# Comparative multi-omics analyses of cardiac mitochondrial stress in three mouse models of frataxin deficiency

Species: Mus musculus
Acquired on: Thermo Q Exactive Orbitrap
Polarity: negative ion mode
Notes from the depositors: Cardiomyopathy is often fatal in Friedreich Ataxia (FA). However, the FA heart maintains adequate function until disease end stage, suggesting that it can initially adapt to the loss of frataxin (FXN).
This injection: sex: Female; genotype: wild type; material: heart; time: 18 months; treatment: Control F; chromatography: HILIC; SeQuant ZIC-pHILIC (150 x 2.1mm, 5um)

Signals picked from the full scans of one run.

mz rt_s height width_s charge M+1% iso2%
109.009 36 2.0e4 5 - - -
128.040 36 1.7e4 22 - - -
137.044 36 1.7e4 13 - - -
112.981 36 1.5e4 27 - - -
153.038 36 1.5e4 21 - - -
112.987 38 4.9e4 9 - - -
202.014 38 2.1e4 104 - - -
162.940 38 1.9e4 69 - - -
203.046 38 1.8e4 98 - - -
297.243 38 1.7e4 26 - - -
177.048 39 2.4e4 23 - - -
235.046 39 1.9e4 19 - - -
303.037 39 1.6e4 26 - - -
96.987 39 1.5e4 8 - - -
112.055 40 1.8e4 18 - - -
128.040 40 1.7e4 16 - - -
154.034 40 1.7e4 10 - - -
195.077 42 2.2e4 38 - - -
125.900 43 5.0e4 18 - - -
164.994 43 1.9e4 47 - - -
249.149 44 1.9e4 73 - - -
121.031 44 1.8e4 14 - - -
177.032 46 3.2e4 7 - - -
119.025 46 2.2e4 18 - - -
109.009 46 1.9e4 16 - - -
187.072 46 1.9e4 31 - - -
159.041 46 1.9e4 39 - - -
181.014 46 1.5e4 19 - - -
253.217 46 1.5e4 12 - - -
234.158 47 2.1e4 53 - - -
164.046 47 1.8e4 10 - - -
316.921 47 1.6e4 19 - - -
117.075 47 1.5e4 9 - - -
205.071 48 1.5e4 18 - - -
122.036 49 1.6e4 8 - - -
125.900 52 5.2e4 8 - - -
177.048 52 2.6e4 18 - - -
148.970 52 1.8e4 83 - - -
199.061 52 1.8e4 29 - - -
187.061 52 1.5e4 13 - - -
207.066 52 1.5e4 39 - - -
163.061 53 2.0e4 29 - - -
112.055 53 1.9e4 18 - - -
207.030 53 1.5e4 21 - - -
160.999 55 1.7e4 42 - - -
178.998 55 1.5e4 13 - - -
149.988 56 8.4e4 47 - - -
110.044 56 1.7e4 75 - - -
151.008 56 1.6e4 12 - - -
160.025 57 1.9e4 25 - - -
205.035 57 1.8e4 71 - - -
144.041 57 1.8e4 13 - - -
183.077 58 1.9e4 34 - - -
166.026 58 1.5e4 53 - - -
210.041 60 1.7e4 19 - - -
193.035 60 1.5e4 14 - - -
130.042 61 6.8e4 29 - - -
172.025 61 2.2e4 39 - - -
112.048 61 1.8e4 29 - - -
193.014 61 1.6e4 17 - - -
239.140 62 2.1e4 31 - - -
112.055 62 1.8e4 16 - - -
143.991 62 1.6e4 17 - - -
128.040 62 1.6e4 23 - - -
221.024 62 1.6e4 55 - - -
122.061 62 1.5e4 27 - - -
125.900 64 5.2e4 14 - - -
183.102 64 1.7e4 83 - - -
154.034 64 1.7e4 57 - - -
187.061 64 1.5e4 44 - - -
303.037 66 2.0e4 56 - - -
119.976 66 1.8e4 14 - - -
179.902 66 1.8e4 57 - - -
431.047 66 1.6e4 8 - - -
193.050 66 1.5e4 9 - - -
140.071 68 1.8e4 21 - - -
195.077 68 1.7e4 25 - - -
120.045 68 1.6e4 31 - - -
239.059 69 1.6e4 33 - - -
177.048 70 2.2e4 18 - - -
175.040 71 1.7e4 17 - - -
192.991 73 1.7e4 17 - - -
125.900 74 4.2e4 17 - - -
193.035 74 1.5e4 14 - - -
149.946 75 4.2e4 65 - - -
152.012 75 2.7e4 180 - - -
121.031 75 1.8e4 7 - - -
193.050 75 1.8e4 36 - - -
174.992 75 1.5e4 17 - - -
149.988 77 9.1e4 26 - - -
130.042 77 6.0e4 9 - - -
138.031 77 5.8e4 417 - - -
154.026 77 5.7e4 95 - - -
109.000 77 5.0e4 52 - - -
160.061 77 2.2e4 87 - - -
151.008 77 2.2e4 53 - - -
137.044 77 1.9e4 17 - - -
136.051 77 1.8e4 42 - - -
128.030 77 1.8e4 59 - - -
169.014 77 1.6e4 20 - - -
107.956 77 1.5e4 18 - - -
189.040 77 1.5e4 14 - - -
179.056 78 2.4e4 33 - - -
100.985 78 1.5e4 18 - - -
164.167 79 1.5e4 17 - - -
131.054 81 1.8e4 49 - - -
109.009 81 1.8e4 16 - - -
119.025 82 2.4e4 30 - - -
172.025 82 2.1e4 46 - - -
252.038 83 2.2e4 72 - - -
112.055 83 1.7e4 14 - - -
135.003 83 1.5e4 12 - - -
149.977 85 1.9e4 43 - - -
151.021 85 1.6e4 29 - - -
239.067 88 1.8e4 35 - - -
239.140 88 1.6e4 29 - - -
128.040 88 1.6e4 9 - - -
154.022 88 1.6e4 31 - - -
130.042 90 6.5e4 34 - - -
177.048 90 2.7e4 21 - - -
175.061 90 1.9e4 12 - - -
234.158 90 1.6e4 26 - - -
173.057 90 1.5e4 25 - - -
125.900 91 3.7e4 13 - - -
201.077 91 1.6e4 30 - - -
119.025 92 2.2e4 17 - - -
150.004 92 1.9e4 56 - - -
157.033 92 1.7e4 45 - - -
200.173 92 1.5e4 14 - - -
219.175 94 1.7e4 9 - - -
193.035 94 1.5e4 20 - - -
112.987 95 5.1e4 23 - - -
177.905 95 2.8e4 75 - - -
205.035 95 2.1e4 16 - - -
109.009 95 1.9e4 12 - - -
112.981 95 1.6e4 60 - - -
173.035 95 1.5e4 16 - - -
195.030 96 1.9e4 55 - - -
174.019 98 2.1e4 90 - - -
220.948 98 2.1e4 98 - - -
195.077 98 1.8e4 22 - - -
137.044 98 1.6e4 16 - - -
166.062 98 1.5e4 10 - - -
94.925 99 3.0e4 64 - - -
189.040 99 1.5e4 16 - - -
246.057 100 2.0e4 86 - - -
110.044 100 1.6e4 10 - - -
235.046 100 1.5e4 26 - - -
175.040 100 1.5e4 17 - - -
125.900 101 3.9e4 42 - - -
187.072 101 1.5e4 22 - - -
177.034 103 2.2e4 52 - - -
177.048 103 2.2e4 13 - - -
144.045 103 2.0e4 19 - - -
151.009 103 1.8e4 10 - - -
199.061 104 1.7e4 23 - - -
112.048 104 1.6e4 29 - - -
92.928 105 4.8e4 64 - - -
218.103 107 1.6e4 21 - - -
118.969 107 1.6e4 26 - - -
211.097 107 1.6e4 18 - - -
273.076 107 1.6e4 30 - - -
181.009 108 2.0e4 77 - - -
177.032 109 3.8e4 429 - - -
695.310 109 2.3e4 5 - - -
149.010 109 2.1e4 148 - - -
166.040 111 4.6e4 11 - - -
109.001 111 4.2e4 59 - - -
315.075 111 2.9e4 19 - - -
167.038 111 2.4e4 6 - - -
122.036 111 1.5e4 13 - - -
481.034 112 8.1e4 10 - - -
314.077 112 4.6e4 18 - - -
211.946 112 2.7e4 39 - - -
91.022 112 2.4e4 10 - - -
205.025 112 2.2e4 66 - - -
222.077 112 2.1e4 55 - - -
83.014 112 1.7e4 97 - - -
192.990 112 1.5e4 19 - - -
166.993 112 1.5e4 19 - - -
461.099 113 1.1e5 11 - - -
171.831 113 3.1e4 34 - - -
417.022 114 1.4e5 8 - - -
434.266 114 1.3e5 11 1 23 -
374.244 114 8.2e4 11 1 31 -
349.130 114 3.1e4 10 - - -
325.103 114 2.9e4 11 - - -
599.401 114 2.2e4 5 - - -
401.027 116 8.6e4 10 - - -
553.285 116 7.7e4 9 1 30 -
640.400 116 3.8e4 6 - - -
305.140 116 3.0e4 9 - - -
465.039 116 2.9e4 10 - - -
325.184 116 2.7e4 11 - - -
507.100 116 2.4e4 8 - - -
373.044 116 2.2e4 10 - - -
420.250 116 1.7e4 6 - - -
353.010 117 1.2e5 9 - - -
531.302 117 9.9e4 7 - - -
297.153 117 5.8e4 11 - - -
